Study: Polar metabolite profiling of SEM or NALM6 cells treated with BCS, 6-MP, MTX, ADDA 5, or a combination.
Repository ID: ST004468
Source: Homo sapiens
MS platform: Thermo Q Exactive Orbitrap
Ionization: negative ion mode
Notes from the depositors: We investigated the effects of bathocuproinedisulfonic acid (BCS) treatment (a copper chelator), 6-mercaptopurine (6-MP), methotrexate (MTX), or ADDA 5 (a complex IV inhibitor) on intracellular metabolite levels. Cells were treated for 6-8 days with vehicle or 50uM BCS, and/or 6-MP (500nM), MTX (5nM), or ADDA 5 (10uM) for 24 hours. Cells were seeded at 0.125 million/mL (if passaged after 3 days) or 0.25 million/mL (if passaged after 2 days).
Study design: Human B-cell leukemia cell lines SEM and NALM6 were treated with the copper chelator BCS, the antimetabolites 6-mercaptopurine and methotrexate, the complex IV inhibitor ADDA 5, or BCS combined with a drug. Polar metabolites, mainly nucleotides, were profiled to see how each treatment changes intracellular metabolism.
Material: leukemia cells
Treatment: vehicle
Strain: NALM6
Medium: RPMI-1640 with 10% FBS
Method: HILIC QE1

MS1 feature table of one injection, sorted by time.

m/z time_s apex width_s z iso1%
245.972 329 5.7e6 3 - -
390.038 329 4.4e6 3 - -
155.993 329 4.3e6 8 1 7
586.993 329 4.2e6 3 1 22
260.993 329 4.0e6 3 - -
426.938 329 4.0e6 3 - -
123.999 329 3.5e6 10 - -
217.021 329 3.4e6 8 1 10
289.038 329 3.4e6 3 - -
373.023 329 3.0e6 3 - -
350.010 329 2.9e6 3 - -
382.966 329 2.3e6 6 - -
316.040 329 2.3e6 3 - -
379.979 329 2.2e6 3 - -
167.994 329 2.0e6 8 - -
187.022 329 1.7e6 8 - -
474.959 329 1.7e6 3 - -
226.997 329 1.6e6 3 - -
305.052 329 1.6e6 3 - -
245.016 329 1.6e6 3 - -
383.048 329 1.6e6 3 - -
350.993 329 1.4e6 9 - -
261.010 329 1.4e6 6 - -
246.024 329 1.3e6 5 - -
306.020 329 1.2e6 3 1 15
594.979 329 1.2e6 3 - -
185.987 329 1.2e6 11 - -
229.977 329 1.2e6 3 - -
302.985 329 1.2e6 8 - -
201.982 329 1.1e6 6 - -
284.846 329 1.0e6 5 - -
261.967 329 1.0e6 5 - -
390.050 329 1.0e6 3 - -
377.054 329 9.4e5 3 - -
384.976 329 9.0e5 3 - -
378.971 329 8.9e5 3 - -
288.041 329 8.8e5 3 - -
625.950 329 8.7e5 3 - -
98.743 329 8.7e5 10 - -
198.004 329 8.5e5 11 - -
398.957 329 8.3e5 3 - -
410.961 329 8.1e5 3 - -
372.026 329 7.3e5 3 - -
294.994 329 7.1e5 3 - -
107.992 329 7.0e5 8 - -
151.981 329 6.6e5 10 - -
553.005 329 6.6e5 3 - -
192.030 329 6.1e5 8 - -
182.995 329 6.0e5 11 - -
371.874 329 6.0e5 6 - -
593.979 329 5.9e5 4 - -
154.963 329 5.8e5 6 - -
111.958 329 5.8e5 8 - -
366.987 329 5.7e5 3 - -
217.977 329 5.6e5 6 - -
135.986 329 5.3e5 8 - -
321.986 329 5.2e5 5 - -
254.016 329 4.9e5 5 - -
204.013 329 4.7e5 6 - -
584.977 329 4.5e5 5 - -
608.975 329 4.5e5 5 - -
428.933 329 4.5e5 3 - -
185.969 329 4.3e5 13 - -
263.041 329 4.1e5 8 - -
113.025 329 4.0e5 13 - -
124.994 329 4.0e5 8 - -
382.985 329 4.0e5 4 - -
118.005 329 3.9e5 6 - -
365.975 329 3.9e5 3 - -
350.976 332 2.7e6 6 - -
83.014 332 1.9e6 10 - -
228.993 332 5.9e5 9 - -
230.009 332 5.1e5 6 - -
230.990 332 4.0e5 4 - -
396.970 334 1.4e6 10 - -
134.047 334 4.5e5 56 - -
245.972 335 1.6e6 4 - -
538.014 335 6.9e5 5 - -
553.006 335 4.9e5 5 - -
625.950 335 4.6e5 5 - -
272.003 335 4.3e6 3 - -
383.048 335 2.2e6 5 - -
226.997 335 1.7e6 5 - -
367.007 335 7.5e5 5 - -
365.037 335 7.2e5 3 - -
401.058 335 6.5e5 5 - -
272.003 338 3.8e6 10 1 16
349.014 338 6.8e5 8 - -
216.015 340 2.1e6 16 - -
259.985 342 6.1e6 4 - -
335.017 342 5.9e6 4 1 15
245.972 342 5.6e6 3 1 6
390.038 342 5.1e6 3 - -
409.044 342 4.7e6 4 1 15
217.021 342 4.6e6 8 - -
276.988 342 4.5e6 3 1 10
165.041 342 4.3e6 13 - -
383.048 342 4.1e6 3 1 15
226.997 342 3.9e6 6 - -
426.938 342 3.7e6 4 1 15
155.993 342 3.4e6 8 - -
586.993 342 3.3e6 8 1 27
124.988 342 3.3e6 10 - -
260.993 342 3.0e6 4 1 8
382.966 342 2.8e6 3 - -
316.040 342 2.8e6 3 1 14
760.965 342 2.7e6 8 - -
106.996 342 2.5e6 6 - -
126.986 342 2.1e6 21 - -
350.010 342 2.1e6 3 - -
350.994 342 2.0e6 6 - -
245.016 342 2.0e6 3 - -
115.004 342 1.9e6 21 - -
373.023 342 1.9e6 3 1 12
289.038 342 1.8e6 4 1 5
246.023 342 1.8e6 3 1 9
229.977 342 1.6e6 3 - -
350.976 342 1.6e6 10 - -
364.053 342 1.6e6 6 1 25
416.948 342 1.5e6 5 1 18
365.036 342 1.5e6 3 - -
261.010 342 1.4e6 3 1 12
351.012 342 1.2e6 6 - -
261.967 342 1.2e6 4 - -
408.048 342 1.1e6 4 - -
228.994 342 1.1e6 9 - -
379.979 342 1.1e6 3 - -
553.006 342 1.1e6 4 1 23
380.987 342 1.1e6 6 - -
401.058 342 1.0e6 5 - -
189.004 342 1.0e6 11 - -
305.052 342 9.8e5 3 1 14
306.020 342 9.4e5 4 1 4
384.976 342 9.3e5 6 1 19
201.982 342 8.4e5 5 - -
410.961 342 7.2e5 3 - -
319.004 342 7.2e5 13 - -
355.052 342 7.1e5 6 - -
98.743 342 7.0e5 8 - -
321.047 342 6.6e5 9 - -
625.950 342 6.1e5 6 - -
381.981 342 6.1e5 5 - -
322.981 342 6.1e5 16 - -
103.004 342 5.9e5 8 - -
422.005 342 5.8e5 3 - -
293.176 342 5.7e5 6 - -
543.021 342 5.6e5 3 1 14
288.041 342 5.5e5 4 - -
525.010 342 5.4e5 4 1 13
291.009 342 5.2e5 6 - -
593.979 342 5.1e5 6 - -
294.994 342 4.9e5 4 - -
584.977 342 4.8e5 6 1 16
372.026 342 4.7e5 4 - -
407.028 342 4.4e5 6 - -
321.001 342 4.4e5 6 - -
210.983 342 4.3e5 21 - -
133.014 342 4.3e5 13 - -
366.986 342 4.2e5 4 - -
247.047 342 4.2e5 4 - -
139.023 342 4.2e5 19 - -
263.041 342 4.0e5 6 - -
746.966 342 3.9e5 8 - -
594.980 342 3.9e5 6 1 45
599.020 343 1.2e6 3 - -
425.004 343 4.6e5 4 - -
154.999 343 4.9e6 24 1 10
87.009 343 4.0e6 13 - -
102.020 343 3.9e6 13 - -
83.014 343 2.8e6 15 - -
127.004 343 2.8e6 19 - -
172.025 343 2.4e6 27 - -
175.025 343 2.4e6 15 1 10
71.014 343 2.2e6 13 - -
142.015 343 1.5e6 23 - -
209.031 343 1.5e6 15 - -
208.986 343 1.0e6 26 - -
100.012 343 6.6e5 13 - -
116.983 343 5.4e5 13 - -
112.004 343 5.2e5 31 - -
219.015 343 4.8e5 23 - -
73.030 343 3.9e5 13 - -
118.015 343 3.9e5 13 - -
230.009 345 4.5e5 13 - -
111.020 345 4.2e5 58 - -
273.006 348 4.8e5 3 - -
141.017 350 8.5e5 15 - -
349.014 351 6.9e5 3 - -
410.048 351 4.4e5 5 - -
599.021 351 4.1e5 3 - -
245.972 352 8.9e5 6 - -
174.017 353 3.3e6 6 - -
114.056 354 3.0e6 6 - -
349.014 356 4.3e5 5 - -
367.007 356 4.1e5 3 - -
122.086 358 4.5e6 24 - -
383.047 358 4.1e6 3 - -
276.988 358 3.9e6 3 1 14
226.997 358 3.6e6 3 1 5
382.966 358 3.6e6 3 1 14
